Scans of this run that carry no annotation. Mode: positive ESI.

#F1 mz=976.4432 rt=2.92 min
976.4507 999
960.2870 63
931.2244 58
864.7072 65
822.2432 55
713.2950 62
541.2090 56
458.2278 69
344.1448 53
335.1656 63
273.0911 58
216.0771 59
186.1151 71
168.0663 86

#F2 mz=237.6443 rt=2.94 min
198.0878 141
182.0893 73
176.1138 66
175.1207 421
174.9874 79
170.0616 184
159.0935 999
144.0833 94
142.0665 270
132.0832 385
130.1043 114
130.0719 200
116.0703 62
84.0840 70

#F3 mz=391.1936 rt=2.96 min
332.1917 650
323.1458 777
305.1360 486
266.1260 763
258.1438 463
257.1627 317
189.0705 522
186.0899 327
161.0756 317
155.0947 723
147.1146 477
129.1050 464
113.0747 420
110.0764 999

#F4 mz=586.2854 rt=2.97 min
586.2918 590
584.2992 164
520.2505 225
422.2140 242
332.1904 263
288.1380 193
267.1347 164
266.1244 928
249.1019 420
213.1294 179
171.1163 178
155.0948 467
129.1064 199
110.0761 999

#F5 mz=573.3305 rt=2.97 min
573.3356 999
372.2173 105
298.1794 106
259.1400 191
240.1349 71
227.1057 77
215.1354 101
185.0933 175
175.1214 390
171.1144 86
158.0956 66
157.1031 83
136.0779 66
86.1020 218

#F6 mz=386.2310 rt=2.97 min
245.1645 168
244.1667 999
229.1578 320
229.1181 224
226.1588 201
204.1396 204
173.0964 201
147.1156 356
143.1192 336
136.0804 232
130.0898 221
129.1053 297
116.0716 247
84.0508 195

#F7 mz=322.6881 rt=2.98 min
303.1763 247
286.1510 190
232.1407 126
229.1193 286
215.1147 365
202.1259 131
201.1248 999
183.1144 222
175.1211 459
172.1092 140
158.0947 413
157.1351 154
116.0744 136
86.1019 306

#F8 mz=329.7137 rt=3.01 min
229.1519 157
212.1410 87
187.1449 122
185.1627 81
175.1201 155
173.1318 82
165.0567 118
147.1162 71
136.0820 71
130.0896 118
120.0849 999
110.0760 145
103.0585 123
86.1027 103

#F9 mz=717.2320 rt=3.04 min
715.4102 137
372.1201 99
371.1170 201
370.1119 999
358.1827 69
311.1762 80
310.0944 69
244.0962 118
229.1511 74
215.1448 79
187.1061 97
175.1160 109
173.1225 83
84.0838 89

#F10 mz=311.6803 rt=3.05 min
205.0991 69
204.1368 79
180.0952 77
176.1073 69
173.1318 92
173.0933 82
147.1146 241
136.0790 98
130.0882 287
121.0923 71
120.0849 999
110.0761 129
103.0572 97
84.0871 90

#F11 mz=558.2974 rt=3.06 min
556.3171 121
555.3260 158
531.3115 172
440.1883 91
439.1836 999
422.1523 289
243.1331 336
215.1411 260
215.1033 82
201.1305 64
201.0580 92
197.1316 73
185.1664 87
171.1151 112

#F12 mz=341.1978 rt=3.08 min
269.1606 175
251.1479 79
243.1340 222
215.1390 285
185.1680 83
178.1343 92
175.1238 105
173.0952 145
157.0816 159
156.0789 999
130.0670 98
120.0847 123
110.0765 724
86.1022 168

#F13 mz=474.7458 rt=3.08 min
421.2558 275
359.1701 365
216.0983 999
215.1387 201
212.1030 316
198.0907 421
197.1302 197
189.1037 224
188.1022 462
185.0938 225
175.1212 559
171.0774 392
143.0852 242
136.0800 209

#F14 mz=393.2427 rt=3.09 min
361.1241 54
301.1079 140
300.1085 987
268.0837 57
246.0999 82
241.0955 57
240.0894 223
230.1043 130
217.0922 116
216.0894 999
204.0891 73
183.1498 92
136.0792 75
129.1062 65

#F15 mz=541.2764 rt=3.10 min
502.2909 52
480.1704 45
302.1756 37
258.1464 51
257.1598 48
250.1150 36
215.1407 260
197.1263 51
188.1466 120
187.1459 999
187.0728 50
156.0784 45
136.0782 54
86.1020 42

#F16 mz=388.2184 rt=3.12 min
374.1679 256
365.2195 374
249.1245 209
231.1165 123
227.1027 999
218.1506 412
199.1092 622
185.1310 132
157.1357 470
147.1151 373
130.0898 270
129.1056 261
120.0849 230
86.1014 370

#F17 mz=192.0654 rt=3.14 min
147.0664 114
146.0622 532
133.0508 21
132.0466 80
129.0514 141
128.0527 999
119.0516 44
118.0711 119
117.0597 48
104.0550 54
102.0500 20
101.0406 40
94.0713 21
91.0593 189

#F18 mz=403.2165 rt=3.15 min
266.0311 168
233.1493 271
214.0472 999
207.1160 113
192.0675 255
175.1212 130
147.1150 107
146.0634 219
143.1197 138
130.0900 113
129.1044 167
120.0857 125
110.0771 149
86.1020 230

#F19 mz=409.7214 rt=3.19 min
391.1966 218
311.1706 618
294.1802 507
234.1218 368
215.1040 536
197.1292 523
187.1093 999
173.1288 378
169.1356 462
169.0991 422
147.1163 374
130.0896 346
129.1054 382
120.0853 190

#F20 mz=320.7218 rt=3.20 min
245.1687 231
244.1641 999
199.1801 142
185.1711 216
171.1153 194
166.0890 163
147.1157 462
143.1181 506
141.1005 147
136.0851 166
130.0896 323
129.1041 256
120.0835 430
86.1026 242

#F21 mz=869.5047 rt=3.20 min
869.5054 999
867.4564 66
670.1469 68
659.3661 89
658.3624 101
657.3557 275
454.2439 72
340.1839 72
318.1756 121
251.1548 82
251.1359 63
227.1082 163
215.1351 82
129.1015 73

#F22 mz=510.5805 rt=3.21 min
493.2504 114
489.2834 199
488.2806 851
417.2422 346
365.1893 128
304.1600 302
201.0869 260
185.1657 114
185.1282 144
175.1198 288
173.0911 113
136.0785 999
110.0731 149
102.0575 186

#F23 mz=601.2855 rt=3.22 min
599.3801 89
571.3221 75
442.2735 146
387.1916 79
383.1913 154
330.1683 269
312.1552 187
284.1570 72
232.1436 74
229.1197 513
202.1272 108
201.1237 999
173.0943 138
145.0989 117

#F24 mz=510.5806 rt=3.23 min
493.2480 147
488.2799 729
417.2439 367
315.1661 137
309.1305 138
304.1605 324
269.1234 146
252.1086 141
202.0837 150
185.1668 395
175.1210 448
136.0786 999
110.0752 268
86.1018 200

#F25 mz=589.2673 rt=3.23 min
589.2761 95
587.3406 56
497.2073 50
284.1976 112
229.1169 54
215.1396 61
186.1288 92
185.1657 131
185.1293 999
158.1372 91
157.1353 983
147.1169 49
143.1195 74
86.1011 170

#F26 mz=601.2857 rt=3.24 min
571.3101 68
487.2241 75
442.2783 188
387.1888 97
383.1883 128
330.1645 191
312.1544 234
232.1425 79
230.1218 120
229.1179 797
228.1364 112
201.1242 999
173.0948 120
157.1306 78

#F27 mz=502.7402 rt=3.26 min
461.2114 127
371.6977 116
263.1019 136
243.1357 101
236.1104 102
235.1073 999
215.1387 102
211.1446 184
209.1388 144
201.0874 116
183.1502 688
175.1207 196
175.0894 164
120.0861 186

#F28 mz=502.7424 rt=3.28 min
461.2054 245
371.6881 157
263.1018 308
235.1086 999
227.0984 127
217.0971 134
215.1405 139
211.1451 237
184.1535 161
183.1516 528
175.1215 290
175.0869 124
136.0763 169
120.0842 251

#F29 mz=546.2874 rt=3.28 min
546.2812 309
533.2883 248
361.1874 329
246.1805 227
243.1441 206
227.1200 154
226.1180 953
218.1498 167
215.1397 158
198.1240 226
155.0840 999
147.1152 282
136.0781 251
127.0900 259

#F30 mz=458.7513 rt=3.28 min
344.1436 297
273.1099 343
249.1602 325
236.1249 300
222.1131 550
206.1185 999
197.1323 618
185.1305 429
183.1154 333
169.1348 364
157.1363 814
136.0783 634
120.0851 289
86.1036 333

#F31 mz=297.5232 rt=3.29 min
271.1721 221
235.1171 116
209.1028 491
207.1263 122
181.1088 314
175.1215 271
166.0619 179
157.1347 210
146.0649 114
144.0866 125
130.0719 220
110.0746 999
86.1013 167
84.0471 113

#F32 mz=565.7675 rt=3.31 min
463.2187 232
329.1849 338
279.1324 188
258.1444 999
244.0909 162
243.1408 208
229.1216 165
228.1365 160
213.1260 198
189.1237 241
187.1139 197
171.1551 155
171.1146 239
159.0809 247

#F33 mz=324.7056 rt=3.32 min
275.1700 391
233.1636 94
219.1161 117
204.1352 810
199.1815 200
191.1194 269
187.1098 145
186.1258 216
147.1151 293
130.0910 410
129.1076 435
120.0847 999
86.1025 296
84.0868 245

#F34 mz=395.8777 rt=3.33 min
336.1620 176
303.1378 184
223.0815 139
215.1410 170
201.1267 175
186.1256 282
165.0774 189
164.0716 961
157.0981 188
143.1198 158
129.1068 999
120.0842 308
110.0760 252
102.0585 144

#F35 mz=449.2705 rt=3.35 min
425.2433 415
389.2358 443
371.2305 306
354.2023 777
246.1809 354
228.1322 999
215.1379 377
211.1445 871
183.1512 519
183.1138 309
157.1007 315
147.1142 592
143.1188 309
129.1064 512

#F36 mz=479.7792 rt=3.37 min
447.2475 231
430.2241 146
333.2113 160
328.1865 136
300.1587 234
253.1472 138
246.1826 137
229.1178 130
213.1593 448
201.1237 144
185.1653 999
147.1164 194
136.0792 178
129.1059 172

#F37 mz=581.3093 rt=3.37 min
564.2883 117
563.2839 431
510.2883 94
415.2179 109
398.2096 102
397.2068 278
379.1985 169
344.1811 103
326.1703 271
308.1596 97
243.1348 316
215.1398 999
197.1294 153
173.0941 100

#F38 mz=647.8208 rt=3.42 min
466.2563 305
364.1514 341
318.1471 165
279.1348 168
264.1060 148
263.1025 999
240.1376 154
236.1113 140
235.1093 695
229.1530 163
204.0872 241
169.0985 145
147.1142 198
126.0584 207

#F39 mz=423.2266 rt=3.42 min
302.1137 346
254.1478 342
246.1814 247
215.1382 239
211.1433 331
186.0883 280
159.0942 999
147.1177 355
141.0677 393
136.0799 299
130.0905 277
129.1044 349
120.0853 350
110.0751 433

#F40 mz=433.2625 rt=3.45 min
328.1908 223
271.1816 179
257.1525 205
251.1474 272
229.1509 211
225.1621 185
223.1558 765
201.1252 211
178.1346 216
175.1211 475
136.0809 162
120.0834 197
110.0759 999
86.0995 187

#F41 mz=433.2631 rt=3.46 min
271.1762 151
253.1553 149
251.1493 250
229.1570 212
225.1603 771
223.1565 641
187.1473 155
178.1355 154
175.1217 208
136.0815 107
116.0754 185
112.0803 151
110.0755 999
86.1021 172

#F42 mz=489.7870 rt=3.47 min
487.2152 295
441.2431 286
374.1136 175
346.1234 413
299.2060 248
235.1057 195
229.1535 188
228.1315 302
227.1142 434
208.1093 225
199.1475 458
171.1506 999
156.0787 416
136.0788 301

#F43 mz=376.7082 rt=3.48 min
306.1557 163
304.1734 91
236.1196 130
235.1200 999
209.1058 134
207.1262 197
187.1478 313
181.1080 150
166.0643 131
157.1377 306
150.0636 125
120.0834 234
110.0748 289
86.1015 202

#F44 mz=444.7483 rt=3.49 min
390.2129 706
258.1423 236
244.1298 233
242.1489 148
215.1403 144
204.1358 722
187.1460 149
171.1144 141
159.0941 999
147.1161 169
143.1196 205
143.0849 445
129.1063 162
115.0912 268

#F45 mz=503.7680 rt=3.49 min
501.2697 221
273.1465 152
245.1478 137
229.1160 190
206.1211 223
201.1244 272
188.1134 150
187.1073 256
183.1477 160
147.1163 131
136.0784 999
129.1063 146
120.0837 139
86.1018 131

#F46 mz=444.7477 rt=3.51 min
391.2167 124
390.2116 765
258.1449 226
244.1258 140
242.1499 158
226.1194 143
204.1347 703
187.1099 196
159.0938 999
147.1155 173
143.1209 255
143.0840 540
129.1056 155
115.0900 440

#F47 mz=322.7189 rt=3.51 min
260.1970 340
215.1367 215
197.1294 257
187.1450 949
169.1348 126
152.1070 99
147.1156 755
144.1231 111
143.1200 999
142.1253 182
130.0900 391
129.1054 186
86.1025 479
84.0873 160

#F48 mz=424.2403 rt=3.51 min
232.1718 34
231.1704 241
213.1611 44
166.0902 55
147.1144 28
145.1003 27
129.1043 28
128.0751 110
120.0850 76
119.0925 26
118.0897 999
100.0799 597
86.1021 51
82.0700 40

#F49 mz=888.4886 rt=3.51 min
888.4881 999
685.3749 30
499.2813 97
481.2625 28
471.3003 57
400.2182 28
391.2073 34
390.2108 122
386.2014 74
333.1493 27
326.2019 30
274.1170 28
267.1585 48
204.0858 28

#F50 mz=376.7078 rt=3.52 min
306.1520 100
235.1189 493
219.0874 93
216.1261 122
215.1402 101
209.1034 132
187.1438 999
181.1057 121
157.1369 156
152.1079 103
143.1214 115
142.1264 91
120.0845 223
86.1042 150

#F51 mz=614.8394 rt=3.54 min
613.3380 999
612.2592 176
611.2599 149
376.2163 141
315.1577 131
244.1354 153
235.1041 131
217.1346 156
215.1395 190
201.1243 199
189.0903 246
181.0632 137
161.0959 257
155.0818 203

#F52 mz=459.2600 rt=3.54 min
245.1328 206
219.0803 203
218.1394 251
217.1368 999
215.1402 455
203.1185 253
201.1276 219
185.1692 242
183.1504 285
175.1201 275
169.1369 610
136.0777 327
120.0848 328
110.0768 290

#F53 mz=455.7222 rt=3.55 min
283.1421 235
237.1223 999
235.1192 357
207.1257 232
201.1241 191
197.1284 288
192.1029 222
147.1175 223
137.0815 191
136.0786 811
130.0897 238
129.1058 213
120.0834 471
110.0753 517

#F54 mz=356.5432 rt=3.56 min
332.2119 129
288.2016 187
271.1768 252
251.1515 374
223.1575 302
213.1600 121
187.1463 189
185.1662 261
175.1215 379
171.0787 158
126.0589 377
116.0739 221
110.0750 999
84.0525 127

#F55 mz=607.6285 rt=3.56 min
412.1908 125
344.1447 129
327.1680 130
265.1218 787
263.1340 204
258.1071 162
238.1280 307
237.1245 999
235.1153 332
201.1220 174
180.1011 129
147.1151 140
129.1057 140
120.0835 197

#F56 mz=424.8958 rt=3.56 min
317.2220 394
243.1418 297
231.1718 495
230.0770 296
226.1206 311
215.1396 310
213.0522 313
204.1344 999
147.1135 325
136.0772 281
130.0889 440
129.1054 665
118.0918 456
86.1011 274

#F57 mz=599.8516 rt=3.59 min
599.8569 999
584.3744 82
515.3076 132
514.8068 118
441.2673 130
318.1747 129
272.1711 80
229.1543 79
227.1717 68
200.1370 75
171.1145 241
143.1196 119
120.0842 304
86.1014 116

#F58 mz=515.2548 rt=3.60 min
447.2601 86
446.2591 316
442.2756 99
350.1507 64
279.1144 234
253.1185 66
252.1250 150
251.1212 999
248.1625 81
219.1131 70
207.1088 65
206.1007 257
120.0845 187
104.0579 177

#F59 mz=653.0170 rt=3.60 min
640.3842 186
639.3815 551
596.6551 182
596.3205 294
595.9807 237
569.3456 276
568.3439 841
493.2015 345
459.2348 211
402.6990 192
244.1659 430
231.0977 213
171.1142 999
143.1206 941

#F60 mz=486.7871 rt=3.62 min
477.7856 541
369.2142 441
359.2633 712
314.1677 999
256.1672 606
246.1813 781
243.1358 509
212.1013 441
185.0936 729
184.1104 451
157.1355 410
157.0991 470
147.1157 903
140.0747 784

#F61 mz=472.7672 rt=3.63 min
429.2668 202
428.2579 999
370.2080 263
259.1781 233
242.1497 450
231.1682 186
229.1165 185
215.1399 297
187.1097 237
175.1162 274
143.1214 214
136.0779 240
120.0837 193
86.1025 287

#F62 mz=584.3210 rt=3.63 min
584.3141 200
582.3373 141
479.7550 325
479.2567 529
357.2102 132
342.1278 266
261.1561 127
258.1129 167
229.1553 251
217.1346 150
211.1451 999
187.0664 131
183.1502 636
110.0774 129

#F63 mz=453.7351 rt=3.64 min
401.2841 391
288.1998 445
271.1744 200
259.1660 599
235.1081 178
234.1241 756
217.0977 381
175.1203 552
175.0886 332
146.0838 999
130.0693 280
120.0845 808
100.0815 243
86.1017 154

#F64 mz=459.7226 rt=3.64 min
283.1433 336
257.1389 136
246.1828 159
238.1257 153
237.1229 999
235.1189 543
207.1240 256
166.0620 219
147.1158 350
136.0791 640
130.0895 178
120.0843 491
116.0732 162
110.0747 501

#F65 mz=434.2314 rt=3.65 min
345.2220 422
329.1477 132
292.2037 118
232.1403 200
226.1189 135
217.0836 119
215.1100 145
188.1111 146
187.1091 999
175.1195 202
155.0853 132
141.1049 133
129.1062 168
116.0737 203

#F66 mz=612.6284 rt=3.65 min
604.3331 102
412.1875 76
285.1349 74
266.1223 162
265.1156 749
263.1368 138
238.1286 157
237.1221 999
235.1165 169
147.1144 81
136.0783 192
130.0874 87
129.1067 98
120.0840 161

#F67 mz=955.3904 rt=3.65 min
918.3745 250
917.3707 470
896.3422 220
895.3455 497
894.3407 999
804.2943 434
787.2827 257
786.2797 804
733.2601 179
715.2416 355
632.2034 417
545.1682 389
374.1243 181
301.1022 193

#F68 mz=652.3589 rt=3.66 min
640.3788 187
639.3829 327
569.3507 258
568.3426 677
493.2043 338
401.7064 302
345.1652 229
331.1713 250
325.1848 166
244.1667 400
172.0633 390
171.1154 999
144.0688 244
143.1210 873

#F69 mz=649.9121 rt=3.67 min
640.3835 162
639.3797 345
569.3460 160
568.3425 580
493.2039 218
458.2522 166
345.1656 156
331.1696 212
325.1843 198
244.1659 382
172.0607 241
171.1144 999
144.0686 164
143.1209 677

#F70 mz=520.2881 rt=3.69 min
435.1898 163
425.2391 178
381.2112 192
277.1541 263
264.1419 206
263.1411 533
259.1656 436
249.1602 999
231.1694 412
215.1390 300
136.0790 801
129.1081 142
118.0903 169
116.0743 285

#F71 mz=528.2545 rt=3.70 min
326.1660 266
263.1442 207
243.1320 216
228.1341 209
225.1201 175
216.1416 246
215.1420 999
201.1246 405
197.1284 278
187.1454 222
173.1308 192
169.0989 189
136.0798 324
110.0749 174

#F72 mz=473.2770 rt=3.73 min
444.2905 191
388.2268 140
331.2061 226
315.1932 157
314.6919 406
298.1751 143
232.1407 160
217.1351 143
185.0928 201
175.1196 133
171.1148 563
157.1000 121
143.1201 834
120.0843 999

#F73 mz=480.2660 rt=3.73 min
429.2621 292
428.2600 999
263.1374 489
257.1497 178
242.1509 473
232.1398 171
229.1569 192
215.1392 291
197.1288 232
187.1449 465
175.1189 233
120.0849 224
116.0756 442
86.1018 224

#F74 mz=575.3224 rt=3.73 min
459.2059 271
357.2116 156
344.1864 154
316.1468 285
298.1404 392
257.1490 156
229.1551 269
199.1459 337
197.1296 171
187.1073 242
185.1310 158
171.1502 999
129.1048 587
86.1008 188

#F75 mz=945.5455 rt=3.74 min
945.5513 999
943.9920 670
942.4897 68
745.2950 71
740.2543 67
706.8824 71
704.3859 65
703.3858 68
546.8025 72
507.2238 71
362.1174 72
229.1562 66
223.1465 69
213.1229 84

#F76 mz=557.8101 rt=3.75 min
487.2903 70
486.2890 345
385.2058 55
340.1809 59
316.1668 80
272.1214 87
260.1983 79
245.1317 317
219.1392 47
218.1393 124
217.1372 999
201.0882 112
172.1168 164
104.0566 55

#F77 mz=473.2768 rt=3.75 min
444.2889 196
331.2096 336
314.6913 271
298.1764 145
280.1660 123
245.1271 119
232.1408 128
217.1341 146
185.0941 240
175.1196 219
171.1150 594
157.0989 115
143.1207 718
120.0846 999

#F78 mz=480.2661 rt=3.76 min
429.2625 204
428.2592 999
263.1386 232
245.1279 152
242.1488 340
232.1414 123
229.1544 134
215.1387 230
187.1452 280
175.1213 155
169.1366 152
120.0843 229
116.0739 440
86.1030 173

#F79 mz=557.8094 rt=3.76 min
487.2945 98
486.2907 420
340.1820 94
316.1668 69
272.1266 107
260.1982 96
246.1351 64
245.1340 280
227.0986 81
218.1416 174
217.1369 999
201.0910 115
185.1300 71
172.1208 81

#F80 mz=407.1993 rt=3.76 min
351.2013 95
302.1518 181
294.1820 133
235.1125 118
213.1608 313
207.1138 220
169.1365 112
155.0840 198
147.1170 119
136.0800 107
121.0901 100
120.0846 999
112.1163 96
104.0574 107

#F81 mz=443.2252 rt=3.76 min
443.2260 447
384.1812 166
285.1107 307
268.1022 117
267.0993 490
260.1263 128
253.0902 159
251.1388 135
226.0963 163
225.0914 999
131.1329 179
120.0849 201
114.1052 333
107.0536 225

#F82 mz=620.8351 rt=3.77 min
619.3240 296
413.2398 139
342.2217 164
341.2172 999
300.1555 396
286.1407 384
258.1251 316
253.1510 238
244.1302 421
228.1369 230
200.1393 407
187.1116 141
171.1138 253
143.1213 300

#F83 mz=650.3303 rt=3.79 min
650.3314 328
536.2769 215
535.2775 446
388.2069 999
370.2055 258
360.2134 744
342.1997 200
294.2177 243
263.1386 646
247.1300 294
201.1249 209
171.1169 200
136.0797 228
86.1009 185

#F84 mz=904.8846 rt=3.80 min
904.8919 258
895.3455 294
894.3428 661
817.3636 262
816.3600 616
703.2786 516
686.2697 308
685.2644 999
632.2365 229
614.2291 609
531.1923 573
430.1455 335
301.1018 279
259.0936 247

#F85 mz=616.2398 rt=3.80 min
614.2975 114
303.1692 117
301.1033 138
244.1312 165
243.1357 139
241.0811 110
215.1383 189
213.1218 118
213.0900 187
200.1434 181
172.0614 999
144.0669 841
136.0749 109
102.0567 346

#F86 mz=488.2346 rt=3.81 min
488.2377 141
296.1658 57
295.1637 141
251.1409 40
244.1074 33
170.1200 98
167.0531 106
166.0519 999
148.0418 59
138.0577 325
126.0571 86
122.0642 130
120.0864 66
108.0501 77

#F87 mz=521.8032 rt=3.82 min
436.7516 235
428.2592 403
363.7199 213
363.2167 564
331.1852 450
329.1913 278
318.1787 162
298.1770 191
245.1257 176
218.1026 525
185.0933 284
171.1144 733
143.1206 652
120.0845 999

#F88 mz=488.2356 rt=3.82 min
488.2357 58
295.1686 80
277.1562 63
263.1392 66
244.1083 61
170.1182 68
167.0551 56
166.0513 999
148.0423 49
139.0593 48
138.0584 244
126.0570 73
122.0644 144
120.0832 107

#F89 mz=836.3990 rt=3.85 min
834.4595 999
654.3895 99
653.3815 107
622.3124 129
540.3135 46
523.2687 99
522.2597 163
521.2589 553
389.2098 65
340.1805 52
261.1624 56
218.1508 47
218.1089 47
213.1612 89

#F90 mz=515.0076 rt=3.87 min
443.2024 276
427.1813 224
301.1850 203
229.1214 420
215.1016 440
213.0884 732
201.1258 999
187.1073 382
173.1297 191
143.0829 200
136.0787 335
110.0771 320
104.0579 215
86.1039 383

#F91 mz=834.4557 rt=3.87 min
834.4623 226
653.3877 201
635.3740 116
622.3047 227
522.2642 324
521.2625 999
341.1844 141
340.1883 553
328.1508 105
303.1705 115
229.1131 106
227.1026 407
213.1608 306
175.1172 121

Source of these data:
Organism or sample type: Mus musculus
MS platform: maXis 4G
Study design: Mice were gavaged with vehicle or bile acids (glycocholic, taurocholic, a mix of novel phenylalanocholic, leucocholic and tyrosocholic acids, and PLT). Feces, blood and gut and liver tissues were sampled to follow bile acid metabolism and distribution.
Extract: methanol-water (7:3)
Treatment: PLT bile acid gavage
Material: colon
Project: Bile acids gavage experiment
Tags: bile acids, mice
Accession: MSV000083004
